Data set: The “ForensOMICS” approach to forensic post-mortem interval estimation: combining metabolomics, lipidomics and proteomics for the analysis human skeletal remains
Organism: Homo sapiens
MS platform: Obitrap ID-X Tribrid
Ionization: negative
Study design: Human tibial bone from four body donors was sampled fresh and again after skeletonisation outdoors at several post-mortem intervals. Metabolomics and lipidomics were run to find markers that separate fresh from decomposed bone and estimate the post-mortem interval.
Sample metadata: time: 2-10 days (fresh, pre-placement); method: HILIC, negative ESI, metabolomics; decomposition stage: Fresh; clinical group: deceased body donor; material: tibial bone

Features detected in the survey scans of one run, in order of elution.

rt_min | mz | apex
2.88 | 422.281 | 3.0e4
2.89 | 923.502 | 1.5e5
2.89 | 503.339 | 1.4e5
2.89 | 752.256 | 1.3e5
2.89 | 397.305 | 1.1e5
2.89 | 476.156 | 8.9e4
2.89 | 605.427 | 8.6e4
2.89 | 453.320 | 8.5e4
2.89 | 584.391 | 7.7e4
2.89 | 491.317 | 7.5e4
2.89 | 983.604 | 5.6e4
2.89 | 606.430 | 5.6e4
2.89 | 825.144 | 5.5e4
2.89 | 449.269 | 5.5e4
2.89 | 449.159 | 5.4e4
2.89 | 375.208 | 5.2e4
2.89 | 747.527 | 5.1e4
2.89 | 438.340 | 5.1e4
2.89 | 395.201 | 4.3e4
2.89 | 610.265 | 4.3e4
2.89 | 678.252 | 4.1e4
2.89 | 477.342 | 4.1e4
2.89 | 746.239 | 4.1e4
2.89 | 662.420 | 3.9e4
2.89 | 376.106 | 3.8e4
2.89 | 537.341 | 3.8e4
2.89 | 699.464 | 3.5e4
2.89 | 570.309 | 3.3e4
2.89 | 858.574 | 2.9e4
2.89 | 807.623 | 2.9e4
2.90 | 379.177 | 1.4e5
2.90 | 588.895 | 1.3e5
2.90 | 411.204 | 1.2e5
2.90 | 547.179 | 1.2e5
2.90 | 653.465 | 1.1e5
2.90 | 475.325 | 8.1e4
2.90 | 603.411 | 6.4e4
2.90 | 471.157 | 6.4e4
2.90 | 655.568 | 5.8e4
2.90 | 1104.969 | 5.7e4
2.90 | 919.403 | 4.9e4
2.90 | 695.446 | 4.6e4
2.90 | 419.300 | 4.6e4
2.90 | 783.429 | 4.3e4
2.90 | 987.389 | 3.8e4
2.90 | 1046.003 | 3.6e4
2.90 | 465.168 | 3.4e4
2.90 | 422.219 | 3.1e4
2.90 | 708.488 | 2.9e4
2.91 | 511.174 | 1.5e5
2.91 | 474.156 | 1.0e5
2.91 | 729.610 | 6.7e4
2.91 | 780.560 | 5.8e4
2.91 | 621.183 | 4.5e4
2.91 | 377.235 | 4.5e4
2.91 | 927.784 | 4.2e4
2.91 | 611.380 | 4.1e4
2.91 | 395.227 | 4.0e4
2.91 | 431.173 | 3.3e4
2.91 | 704.494 | 3.2e4
2.91 | 757.098 | 3.1e4
2.91 | 759.522 | 3.0e4
2.92 | 646.425 | 1.5e5
2.92 | 527.287 | 1.4e5
2.92 | 615.166 | 1.1e5
2.92 | 763.572 | 9.9e4
2.92 | 359.261 | 8.4e4
2.92 | 686.563 | 8.1e4
2.92 | 678.478 | 7.3e4
2.92 | 751.141 | 7.1e4
2.92 | 429.177 | 6.8e4
2.92 | 727.497 | 6.7e4
2.92 | 537.320 | 6.4e4
2.92 | 689.171 | 6.3e4
2.92 | 406.305 | 6.2e4
2.92 | 757.158 | 5.7e4
2.92 | 479.158 | 5.7e4
2.92 | 851.415 | 5.6e4
2.92 | 709.488 | 5.5e4
2.92 | 473.156 | 5.1e4
2.92 | 494.323 | 3.8e4
2.92 | 353.198 | 3.4e4
2.93 | 397.087 | 1.2e5
2.93 | 437.337 | 1.1e5
2.93 | 485.337 | 9.6e4
2.93 | 593.426 | 8.3e4
2.93 | 520.848 | 8.0e4
2.93 | 606.544 | 7.9e4
2.93 | 580.384 | 7.3e4
2.93 | 435.321 | 6.7e4
2.93 | 612.298 | 4.4e4
2.93 | 373.255 | 4.3e4
2.93 | 464.834 | 4.1e4
2.93 | 589.445 | 3.9e4
2.93 | 396.846 | 3.6e4
2.93 | 433.331 | 3.4e4
2.93 | 497.295 | 3.4e4
2.93 | 581.425 | 3.3e4
2.93 | 456.331 | 3.1e4
2.93 | 478.158 | 3.1e4
2.93 | 564.326 | 2.9e4
2.93 | 837.607 | 2.9e4
2.93 | 591.242 | 2.9e4
2.93 | 487.342 | 8.1e4
2.93 | 521.326 | 6.6e4
2.93 | 727.439 | 5.6e4
2.93 | 819.128 | 3.4e4
2.93 | 555.351 | 3.4e4
2.94 | 589.518 | 1.5e5
2.94 | 526.865 | 1.3e5
2.94 | 615.460 | 8.1e4
2.94 | 679.478 | 7.5e4
2.94 | 764.575 | 5.8e4
2.94 | 686.427 | 4.3e4
2.94 | 385.305 | 3.5e4
2.94 | 369.299 | 3.5e4
2.94 | 707.471 | 3.2e4
2.94 | 775.531 | 2.9e4
2.94 | 440.356 | 2.9e4
2.94 | 426.340 | 2.9e4
2.95 | 522.354 | 1.1e5
2.95 | 439.282 | 9.9e4
2.95 | 805.620 | 9.8e4
2.95 | 541.372 | 8.6e4
2.95 | 633.471 | 6.6e4
2.95 | 425.336 | 5.8e4
2.95 | 488.344 | 4.9e4
2.95 | 423.321 | 4.4e4
2.95 | 658.506 | 3.6e4
2.95 | 489.342 | 3.3e4
2.95 | 726.480 | 3.2e4
2.95 | 617.475 | 3.2e4
2.95 | 825.437 | 3.1e4
2.96 | 411.268 | 5.4e4
2.96 | 387.285 | 5.3e4
2.96 | 486.343 | 5.0e4
2.96 | 511.283 | 4.0e4
2.96 | 532.822 | 3.7e4
2.96 | 601.375 | 3.1e4
2.97 | 728.494 | 7.1e4
2.97 | 701.474 | 5.5e4
2.97 | 438.287 | 4.8e4
2.97 | 365.245 | 4.1e4
2.97 | 409.289 | 3.5e4
2.97 | 534.282 | 3.2e4
2.98 | 407.187 | 1.4e5
2.98 | 753.622 | 6.8e4
2.98 | 387.201 | 6.2e4
2.98 | 1114.014 | 5.9e4
2.98 | 606.322 | 5.6e4
2.98 | 642.376 | 5.4e4
2.98 | 561.301 | 5.4e4
2.98 | 492.318 | 4.4e4
2.98 | 431.190 | 4.3e4
2.98 | 732.437 | 4.1e4
2.98 | 396.257 | 3.9e4
2.98 | 465.339 | 3.4e4
2.98 | 366.224 | 3.4e4
2.98 | 559.305 | 3.2e4
2.99 | 411.321 | 8.5e4
2.99 | 403.262 | 8.5e4
2.99 | 538.381 | 7.5e4
2.99 | 564.389 | 2.9e4
3.00 | 645.128 | 3.6e4
3.01 | 369.157 | 1.2e5
3.01 | 391.260 | 9.9e4
3.01 | 416.282 | 9.5e4
3.01 | 475.352 | 4.4e4
3.01 | 473.337 | 3.3e4
3.02 | 467.336 | 4.9e4
3.02 | 539.381 | 3.5e4
3.02 | 366.086 | 3.5e4
3.02 | 522.389 | 3.4e4
3.02 | 393.257 | 3.3e4
3.02 | 468.341 | 3.2e4
3.04 | 656.883 | 4.9e4
3.05 | 409.305 | 5.8e4
3.05 | 667.531 | 3.7e4
3.07 | 375.273 | 4.4e4
3.08 | 451.352 | 5.9e4
3.08 | 668.275 | 5.5e4
3.08 | 730.327 | 5.1e4
3.08 | 582.375 | 3.9e4
3.08 | 449.338 | 3.7e4
3.08 | 635.408 | 3.6e4
3.08 | 697.408 | 2.9e4
3.09 | 600.287 | 9.5e4
3.09 | 369.172 | 8.0e4
3.09 | 929.574 | 5.8e4
3.09 | 693.545 | 5.4e4
3.09 | 741.549 | 4.0e4
3.09 | 392.264 | 2.9e4
3.10 | 401.289 | 1.0e5
3.10 | 495.367 | 6.6e4
3.10 | 490.328 | 4.0e4
3.10 | 429.281 | 3.7e4
3.10 | 504.863 | 3.2e4
3.10 | 584.262 | 3.0e4
3.11 | 736.261 | 3.6e4
3.11 | 806.174 | 3.4e4
3.11 | 622.368 | 3.2e4
3.11 | 455.280 | 3.2e4
3.12 | 719.562 | 7.5e4
3.12 | 967.566 | 6.6e4
3.12 | 701.424 | 3.3e4
3.13 | 881.170 | 3.9e4
3.13 | 882.171 | 3.6e4
3.14 | 994.585 | 6.1e4
3.14 | 805.173 | 4.5e4
3.15 | 655.419 | 9.8e4
3.15 | 977.595 | 7.9e4
3.15 | 1091.572 | 3.5e4
3.15 | 883.169 | 3.3e4
3.15 | 368.888 | 3.1e4
3.16 | 493.334 | 1.1e5
3.16 | 530.368 | 7.2e4
3.16 | 395.188 | 5.1e4
3.16 | 627.536 | 3.5e4
3.17 | 488.322 | 3.2e4
3.18 | 772.374 | 6.4e4
3.19 | 385.294 | 5.0e4
3.19 | 537.320 | 4.6e4
3.19 | 684.338 | 3.0e4
3.19 | 731.329 | 3.0e4
3.20 | 466.328 | 8.1e4
3.22 | 578.866 | 4.0e4
3.23 | 560.347 | 3.3e4
3.23 | 467.332 | 3.2e4
3.24 | 656.823 | 4.3e4
3.25 | 374.905 | 5.3e4
3.25 | 773.376 | 4.3e4
3.25 | 584.823 | 3.0e4
3.25 | 567.461 | 3.0e4
3.26 | 445.258 | 7.9e4
3.26 | 517.298 | 4.0e4
3.26 | 531.370 | 3.4e4
3.27 | 650.866 | 4.9e4
3.27 | 507.349 | 4.2e4
3.27 | 589.370 | 3.8e4
3.28 | 635.302 | 5.5e4
3.28 | 706.433 | 3.2e4
3.28 | 579.424 | 3.1e4
3.28 | 445.219 | 3.1e4
3.28 | 646.854 | 2.9e4
3.29 | 559.344 | 1.0e5
3.29 | 412.121 | 5.8e4
3.29 | 538.317 | 4.6e4
3.29 | 900.988 | 4.4e4
3.29 | 853.655 | 3.7e4
3.29 | 605.334 | 3.0e4
3.29 | 521.325 | 1.1e5
3.29 | 582.878 | 7.9e4
3.29 | 677.431 | 6.3e4
3.29 | 642.412 | 4.3e4
3.30 | 718.853 | 3.0e4
3.30 | 469.911 | 2.9e4
3.31 | 724.809 | 3.1e4
3.32 | 508.874 | 3.2e4
3.32 | 553.329 | 3.1e4
3.33 | 827.494 | 5.0e4
3.33 | 595.483 | 3.9e4
3.33 | 661.464 | 3.1e4
3.34 | 639.355 | 7.8e4
3.34 | 633.340 | 6.4e4
3.34 | 456.342 | 5.4e4
3.34 | 564.388 | 4.9e4
3.35 | 504.343 | 5.0e4
3.35 | 555.351 | 4.0e4
3.35 | 583.213 | 4.0e4
3.35 | 531.344 | 3.4e4
3.35 | 454.327 | 3.4e4
3.35 | 596.391 | 3.3e4
3.35 | 362.939 | 3.2e4
3.35 | 502.327 | 3.1e4
3.35 | 656.472 | 2.9e4
3.36 | 483.326 | 1.1e5
3.36 | 437.337 | 9.6e4
3.36 | 570.337 | 7.1e4
3.36 | 485.337 | 6.4e4
3.36 | 561.301 | 6.1e4
3.36 | 469.127 | 5.0e4
3.36 | 429.323 | 5.0e4
3.36 | 643.491 | 3.8e4
3.36 | 558.362 | 3.7e4
3.36 | 520.385 | 3.5e4
3.36 | 661.399 | 3.4e4
3.36 | 586.325 | 3.3e4
3.36 | 427.308 | 3.0e4
3.37 | 439.282 | 1.4e5
3.37 | 763.643 | 1.3e5
3.37 | 511.174 | 1.3e5
3.37 | 527.288 | 7.3e4
3.37 | 495.366 | 6.4e4
3.37 | 557.455 | 5.4e4
3.37 | 477.323 | 5.2e4
3.37 | 688.578 | 4.4e4
3.37 | 534.282 | 4.1e4
3.37 | 806.623 | 4.1e4
3.37 | 351.250 | 3.6e4
3.37 | 519.389 | 3.5e4
3.37 | 413.220 | 3.5e4
3.37 | 629.453 | 3.4e4
3.37 | 607.324 | 3.1e4
3.37 | 821.143 | 3.0e4
3.37 | 536.882 | 3.0e4
3.38 | 487.352 | 1.1e5
3.38 | 419.351 | 7.5e4
3.38 | 549.195 | 7.0e4
3.38 | 469.316 | 4.8e4
3.38 | 662.839 | 4.5e4
3.38 | 589.515 | 4.4e4
3.38 | 474.156 | 3.9e4
3.38 | 532.822 | 3.8e4
3.38 | 467.303 | 3.4e4
3.38 | 453.924 | 3.3e4
3.38 | 782.575 | 3.2e4
3.38 | 991.421 | 3.1e4
3.38 | 476.157 | 3.1e4
3.38 | 510.348 | 3.0e4
3.39 | 729.623 | 1.5e5
3.39 | 730.436 | 1.5e5
3.39 | 592.295 | 1.4e5
3.39 | 381.193 | 1.4e5
3.39 | 617.353 | 1.3e5
3.39 | 447.346 | 1.1e5
3.39 | 433.294 | 1.1e5
3.39 | 397.087 | 1.0e5
3.39 | 452.860 | 9.6e4
3.39 | 594.852 | 8.7e4
3.39 | 987.614 | 8.3e4
3.39 | 683.420 | 8.1e4
3.39 | 617.182 | 7.9e4
3.39 | 763.573 | 7.6e4
3.39 | 384.873 | 7.5e4
3.39 | 422.111 | 7.1e4
3.39 | 685.169 | 6.7e4
3.39 | 411.268 | 6.6e4
3.39 | 600.373 | 6.5e4
3.39 | 729.512 | 6.5e4
3.39 | 377.299 | 6.3e4
3.39 | 711.502 | 6.3e4
3.39 | 687.576 | 6.1e4
3.39 | 650.456 | 5.8e4
3.39 | 448.349 | 5.7e4
3.39 | 541.372 | 5.6e4
3.39 | 677.473 | 5.5e4
3.39 | 688.389 | 5.3e4
3.39 | 396.257 | 5.3e4
3.39 | 985.601 | 5.3e4
3.39 | 617.476 | 5.2e4
3.39 | 740.602 | 5.2e4
3.39 | 1033.622 | 4.8e4
3.39 | 375.256 | 4.6e4
3.39 | 753.156 | 4.6e4
3.39 | 475.155 | 4.6e4
3.39 | 572.342 | 4.5e4
3.39 | 759.173 | 4.4e4
3.39 | 686.428 | 4.3e4
3.39 | 643.531 | 4.3e4
3.39 | 660.522 | 4.1e4
3.39 | 401.270 | 4.0e4
3.39 | 396.846 | 3.9e4
3.39 | 406.305 | 3.9e4
3.39 | 789.658 | 3.9e4
3.39 | 484.328 | 3.8e4
3.39 | 377.294 | 3.8e4
3.39 | 513.298 | 3.7e4
3.39 | 498.305 | 3.4e4
3.39 | 640.298 | 3.3e4
3.39 | 497.295 | 3.3e4
3.39 | 452.311 | 3.2e4
3.39 | 923.433 | 3.2e4
3.39 | 477.341 | 3.1e4
3.39 | 727.496 | 3.0e4
3.39 | 699.461 | 3.0e4
3.39 | 779.514 | 3.0e4
3.39 | 419.237 | 2.9e4
3.39 | 612.390 | 2.8e4
3.40 | 431.191 | 7.0e4
3.40 | 477.156 | 6.6e4
3.40 | 451.175 | 5.4e4
3.40 | 409.289 | 4.4e4
3.40 | 494.150 | 4.3e4
3.40 | 666.451 | 4.1e4
3.40 | 471.157 | 4.0e4
3.40 | 756.641 | 3.9e4
3.40 | 390.901 | 3.9e4
3.40 | 468.895 | 3.9e4
3.40 | 608.319 | 3.9e4
3.40 | 464.834 | 3.5e4
3.40 | 478.327 | 3.1e4
3.40 | 733.486 | 3.1e4
3.40 | 691.186 | 3.0e4
3.40 | 473.155 | 3.0e4
3.41 | 772.483 | 8.1e4
3.41 | 582.399 | 3.5e4
3.41 | 475.325 | 3.3e4
3.42 | 482.331 | 9.7e4
3.42 | 805.620 | 7.9e4
3.42 | 415.232 | 6.0e4
